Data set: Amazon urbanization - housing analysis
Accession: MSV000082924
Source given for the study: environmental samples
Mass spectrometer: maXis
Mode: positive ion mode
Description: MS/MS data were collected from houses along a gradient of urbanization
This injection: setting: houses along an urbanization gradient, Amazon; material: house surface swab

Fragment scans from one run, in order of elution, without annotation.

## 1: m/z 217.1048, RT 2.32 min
```text
217.105(100)
183.101(69)
184.072(57)
139.077(53)
194.947(53)
139.012(49)
186.931(49)
83.085(45)
95.084(45)
170.150(45)
136.118(43)
200.099(43)
165.093(40)
123.051(40)
202.109(39)
137.094(38)
144.082(38)
127.075(37)
99.042(36)
181.120(35)
155.100(34)
184.102(34)
193.949(34)
145.099(32)
153.089(32)
181.087(32)
199.071(32)
201.109(32)
```

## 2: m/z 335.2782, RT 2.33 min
```text
335.278(100)
195.119(81)
223.074(60)
193.070(60)
268.157(56)
305.149(55)
245.012(54)
241.116(50)
244.847(48)
288.073(48)
254.004(47)
317.170(47)
106.041(45)
165.052(45)
209.078(45)
133.087(44)
229.077(44)
182.981(44)
141.160(43)
163.079(43)
301.013(41)
181.082(40)
323.006(40)
195.097(40)
317.010(40)
193.047(39)
255.058(38)
89.058(37)
```

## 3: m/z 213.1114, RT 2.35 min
```text
195.101(100)
140.043(74)
213.108(71)
125.988(68)
135.076(67)
197.119(65)
143.993(63)
100.052(58)
133.051(58)
139.030(53)
194.101(51)
125.066(49)
121.063(48)
141.089(47)
154.092(44)
155.071(43)
199.032(43)
202.064(42)
177.092(41)
200.096(41)
208.139(41)
107.085(40)
109.098(39)
95.092(38)
169.050(38)
130.086(37)
195.060(37)
84.966(36)
```

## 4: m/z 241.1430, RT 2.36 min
```text
241.144(100)
181.085(74)
123.042(63)
183.098(42)
193.049(42)
155.070(41)
239.157(40)
151.120(39)
139.075(38)
179.172(38)
134.087(37)
171.096(35)
197.082(33)
233.211(33)
119.087(32)
233.072(32)
123.080(31)
126.057(31)
90.061(30)
95.088(30)
133.110(30)
178.051(30)
115.054(29)
178.093(29)
197.121(29)
101.061(29)
172.093(29)
223.042(29)
```

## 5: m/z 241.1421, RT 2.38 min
```text
140.044(100)
95.047(98)
223.134(96)
207.137(88)
241.144(79)
225.120(73)
181.082(66)
225.152(66)
155.075(59)
153.054(59)
209.159(58)
227.098(57)
208.986(56)
139.112(54)
109.063(51)
165.088(51)
223.071(49)
111.044(48)
141.091(48)
235.048(48)
125.094(47)
138.062(46)
208.045(46)
99.042(45)
181.049(44)
119.085(43)
175.179(43)
137.059(42)
```

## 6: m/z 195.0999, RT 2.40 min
```text
195.099(100)
135.928(31)
179.071(27)
137.099(26)
95.053(24)
117.076(23)
176.093(23)
135.083(22)
149.060(21)
177.089(21)
99.080(20)
135.113(20)
137.061(20)
169.055(20)
122.109(19)
177.129(18)
134.935(18)
107.085(17)
185.080(17)
154.969(16)
159.067(16)
149.100(15)
177.052(15)
193.086(15)
135.044(14)
144.964(14)
98.055(13)
162.032(12)
```

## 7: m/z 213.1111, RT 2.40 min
```text
213.108(100)
109.063(62)
167.076(55)
130.052(54)
168.038(52)
153.062(48)
162.065(48)
121.105(47)
194.090(45)
201.053(44)
153.094(42)
179.103(42)
151.071(42)
194.049(42)
195.101(42)
123.075(41)
155.105(40)
154.060(38)
154.092(38)
169.081(38)
171.020(38)
173.065(38)
109.101(36)
177.055(36)
197.121(36)
121.061(36)
137.059(36)
170.994(36)
```

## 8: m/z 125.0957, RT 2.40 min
```text
125.094(100)
112.044(24)
102.970(19)
83.049(18)
108.054(17)
84.957(16)
99.954(16)
108.090(14)
105.042(11)
107.085(11)
100.024(8)
95.049(8)
```

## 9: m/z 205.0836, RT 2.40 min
```text
205.081(100)
141.090(36)
169.092(33)
151.074(28)
174.062(19)
158.066(17)
94.075(17)
106.076(16)
184.032(15)
130.085(15)
173.065(15)
95.086(14)
146.142(14)
172.109(14)
178.122(14)
189.126(14)
147.039(14)
159.105(13)
142.087(12)
148.042(12)
160.991(11)
187.099(11)
145.060(11)
163.940(11)
203.068(11)
133.097(10)
186.899(10)
165.088(10)
```

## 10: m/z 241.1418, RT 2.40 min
```text
241.140(100)
99.042(94)
181.049(58)
155.069(50)
127.075(44)
223.134(42)
207.135(38)
160.064(37)
139.047(36)
169.128(36)
126.102(35)
80.948(34)
154.121(32)
204.072(32)
95.086(32)
225.158(32)
205.085(31)
201.135(30)
85.102(29)
145.105(29)
144.085(29)
199.068(29)
201.178(28)
203.100(28)
210.057(28)
206.131(27)
232.990(27)
123.079(26)
```

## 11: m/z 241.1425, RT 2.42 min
```text
241.140(100)
207.137(34)
125.059(28)
126.954(25)
179.108(23)
230.062(23)
179.074(22)
231.115(22)
159.112(21)
223.131(21)
153.096(20)
154.060(19)
181.053(19)
223.152(19)
95.048(19)
141.092(18)
149.099(18)
225.104(18)
109.067(18)
175.050(18)
206.065(18)
107.088(18)
151.000(17)
183.178(17)
145.046(17)
165.129(17)
170.976(17)
101.062(17)
```

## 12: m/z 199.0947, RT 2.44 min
```text
199.095(100)
183.099(59)
181.087(46)
95.046(35)
95.084(28)
179.068(28)
107.084(28)
182.090(28)
169.016(27)
141.094(26)
139.080(25)
153.090(24)
99.048(23)
152.053(23)
169.122(22)
197.023(21)
125.059(20)
111.080(20)
134.068(20)
181.129(20)
166.978(20)
182.977(20)
121.064(19)
173.088(19)
181.053(19)
127.005(18)
180.233(18)
196.106(18)
```

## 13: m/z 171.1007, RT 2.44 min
```text
171.104(100)
143.107(43)
125.103(34)
128.105(33)
153.091(33)
135.089(32)
107.088(31)
101.022(30)
113.094(30)
93.071(29)
99.042(29)
117.068(29)
139.037(28)
155.115(27)
97.099(26)
109.101(25)
132.005(25)
141.055(25)
140.038(25)
147.030(25)
155.031(25)
130.009(25)
87.042(24)
152.031(24)
150.018(22)
169.042(22)
152.112(21)
153.123(21)
```

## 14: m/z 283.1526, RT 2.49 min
```text
283.152(100)
133.085(55)
89.060(38)
85.063(23)
177.111(21)
265.135(16)
281.135(13)
107.135(13)
139.042(12)
225.158(12)
197.086(12)
208.082(12)
183.102(12)
197.020(11)
200.093(11)
243.003(11)
165.126(11)
236.061(11)
181.090(11)
239.148(11)
123.043(10)
155.108(10)
138.125(10)
123.121(10)
188.077(10)
272.094(10)
115.075(10)
247.239(10)
```

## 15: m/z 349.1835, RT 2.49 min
```text
349.183(100)
185.079(33)
303.086(6)
186.082(6)
266.120(5)
187.086(5)
212.174(5)
183.097(5)
101.050(5)
87.044(4)
170.060(4)
125.063(4)
245.108(4)
154.082(4)
269.112(4)
229.110(4)
251.067(4)
141.089(4)
154.061(4)
175.977(4)
176.098(4)
194.065(4)
250.114(4)
257.085(4)
303.131(4)
128.105(4)
237.095(4)
333.132(4)
```

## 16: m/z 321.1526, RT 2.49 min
```text
321.154(100)
303.140(40)
319.179(10)
163.117(8)
179.097(8)
165.093(7)
184.075(7)
180.035(7)
151.969(7)
243.167(7)
255.036(7)
152.097(7)
207.045(6)
275.087(6)
185.099(6)
211.095(6)
259.078(6)
171.107(6)
249.134(6)
305.133(6)
305.215(6)
167.076(6)
187.046(6)
211.023(6)
247.132(6)
205.133(6)
99.080(6)
234.099(6)
```

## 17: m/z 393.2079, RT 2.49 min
```text
393.208(100)
303.084(33)
223.090(23)
191.066(14)
149.023(13)
225.111(10)
193.083(9)
151.035(8)
167.034(7)
259.116(7)
131.077(7)
377.325(6)
209.084(6)
154.057(6)
185.134(6)
100.083(5)
183.065(5)
224.097(5)
235.085(5)
211.095(5)
187.076(5)
270.016(5)
293.132(5)
349.103(5)
265.112(5)
358.097(5)
159.983(5)
165.093(5)
```

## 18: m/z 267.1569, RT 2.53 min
```text
267.158(100)
249.111(26)
191.111(21)
209.115(20)
249.150(18)
159.087(16)
167.109(16)
223.092(15)
141.089(15)
187.080(14)
221.116(14)
249.083(14)
145.098(14)
121.069(13)
185.085(13)
146.058(12)
157.100(12)
257.120(12)
219.060(12)
251.171(11)
222.039(11)
162.125(11)
169.102(11)
200.076(11)
205.033(11)
251.092(11)
231.120(11)
233.113(11)
```

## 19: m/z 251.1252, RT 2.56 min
```text
251.126(100)
233.108(10)
235.141(10)
123.082(9)
235.096(9)
145.053(8)
238.800(8)
234.117(8)
109.067(8)
143.020(8)
186.100(8)
230.104(8)
89.057(7)
158.093(7)
135.079(7)
167.096(6)
191.055(6)
241.113(6)
121.100(6)
217.149(6)
208.989(6)
233.062(6)
209.084(6)
127.075(6)
189.109(6)
121.039(6)
174.987(5)
180.051(5)
```

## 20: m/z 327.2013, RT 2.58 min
```text
327.198(100)
89.060(40)
285.280(40)
137.058(36)
283.174(35)
205.082(34)
293.170(32)
133.086(31)
134.084(28)
233.093(27)
177.113(26)
233.114(25)
325.164(25)
109.107(24)
299.098(23)
99.044(23)
97.024(22)
240.098(21)
325.200(21)
214.052(21)
107.050(20)
175.037(20)
239.092(19)
254.135(19)
227.104(19)
169.078(18)
181.125(18)
260.122(18)
```

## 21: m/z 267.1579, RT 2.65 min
```text
267.158(100)
249.114(57)
249.147(28)
209.116(18)
109.098(16)
101.060(15)
133.053(13)
250.117(11)
100.048(11)
127.039(11)
171.127(11)
187.108(11)
192.042(10)
207.064(10)
168.069(10)
187.085(10)
205.121(10)
95.049(10)
121.098(10)
150.057(10)
205.082(10)
85.065(10)
159.079(10)
180.110(10)
190.100(10)
239.150(10)
250.161(10)
163.109(10)
```

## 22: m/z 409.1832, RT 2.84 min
```text
409.181(100)
407.190(93)
124.039(24)
349.188(22)
106.027(21)
268.078(20)
361.162(18)
235.089(13)
252.070(13)
311.116(11)
107.085(11)
103.057(10)
292.129(10)
250.068(10)
187.018(9)
223.143(9)
239.094(9)
389.182(9)
205.088(9)
175.047(9)
391.197(9)
125.096(9)
162.077(9)
265.154(9)
95.047(9)
209.116(9)
259.097(8)
267.152(8)
```

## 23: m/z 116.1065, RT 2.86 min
```text
116.107(100)
97.995(11)
104.011(8)
88.959(8)
```

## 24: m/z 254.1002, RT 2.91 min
```text
254.101(100)
172.099(96)
237.145(30)
209.120(27)
102.092(23)
123.077(23)
158.093(21)
86.071(21)
213.102(21)
182.039(21)
195.100(21)
197.080(20)
99.080(20)
133.064(19)
175.038(19)
99.050(19)
159.049(18)
85.065(18)
109.067(18)
141.094(18)
89.062(17)
87.047(17)
141.052(17)
226.101(17)
98.104(17)
177.131(17)
209.185(16)
139.075(16)
```

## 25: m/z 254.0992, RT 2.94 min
```text
172.097(100)
254.101(77)
194.081(26)
235.132(21)
111.079(20)
98.028(19)
237.113(17)
237.146(16)
195.138(15)
227.065(14)
243.086(14)
87.044(14)
150.056(14)
143.110(13)
212.052(13)
235.163(13)
197.020(13)
173.099(12)
201.135(12)
194.162(12)
165.053(12)
177.100(12)
99.040(12)
127.077(12)
95.049(11)
232.074(11)
127.043(11)
133.101(11)
```

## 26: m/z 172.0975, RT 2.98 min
```text
172.098(100)
87.045(94)
85.063(79)
153.089(72)
111.079(60)
107.086(60)
113.056(58)
118.067(51)
129.095(39)
127.113(36)
99.045(36)
161.049(34)
153.127(33)
95.083(33)
112.046(33)
105.073(32)
160.059(32)
114.091(31)
99.079(30)
109.105(30)
130.005(29)
125.096(29)
150.015(29)
97.067(26)
152.062(26)
155.109(26)
88.048(26)
152.922(25)
```

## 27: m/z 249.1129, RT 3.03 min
```text
249.114(100)
167.103(36)
159.078(29)
231.129(24)
160.086(20)
189.090(20)
205.085(19)
233.081(19)
227.101(19)
213.114(15)
186.071(14)
185.111(14)
189.049(14)
189.163(14)
139.113(14)
214.126(14)
229.067(13)
240.123(13)
113.055(13)
232.121(13)
171.080(12)
137.061(12)
212.139(12)
242.068(12)
157.085(12)
213.029(12)
133.101(12)
161.061(11)
```

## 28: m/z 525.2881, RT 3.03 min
```text
525.288(100)
283.152(11)
281.135(11)
267.157(11)
219.103(7)
137.060(6)
267.119(4)
265.143(4)
297.168(4)
251.130(4)
209.116(4)
237.115(3)
507.270(3)
265.107(3)
279.113(3)
307.145(3)
295.131(3)
321.130(3)
181.048(3)
175.121(3)
277.106(3)
307.110(3)
178.173(3)
317.103(2)
325.090(2)
193.050(2)
195.072(2)
238.014(2)
```

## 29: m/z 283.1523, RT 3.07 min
```text
283.152(100)
265.143(30)
161.072(20)
123.045(16)
247.135(14)
179.068(13)
249.066(13)
181.109(12)
281.132(11)
205.124(11)
141.096(11)
204.081(10)
137.094(10)
249.114(10)
167.030(10)
275.126(10)
181.088(10)
135.046(9)
99.080(9)
121.030(9)
127.111(9)
138.022(9)
155.105(9)
248.259(9)
225.113(9)
147.103(8)
173.127(8)
133.110(8)
```

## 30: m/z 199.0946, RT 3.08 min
```text
199.095(100)
181.124(43)
101.060(34)
134.103(23)
125.097(22)
183.054(21)
182.094(21)
179.091(20)
121.061(17)
137.096(17)
181.053(17)
121.101(17)
111.082(16)
123.082(16)
163.084(16)
179.066(16)
180.111(16)
153.148(15)
140.045(15)
141.021(15)
95.053(15)
152.108(15)
157.018(14)
165.072(14)
107.086(14)
142.054(14)
155.070(14)
163.117(13)
```
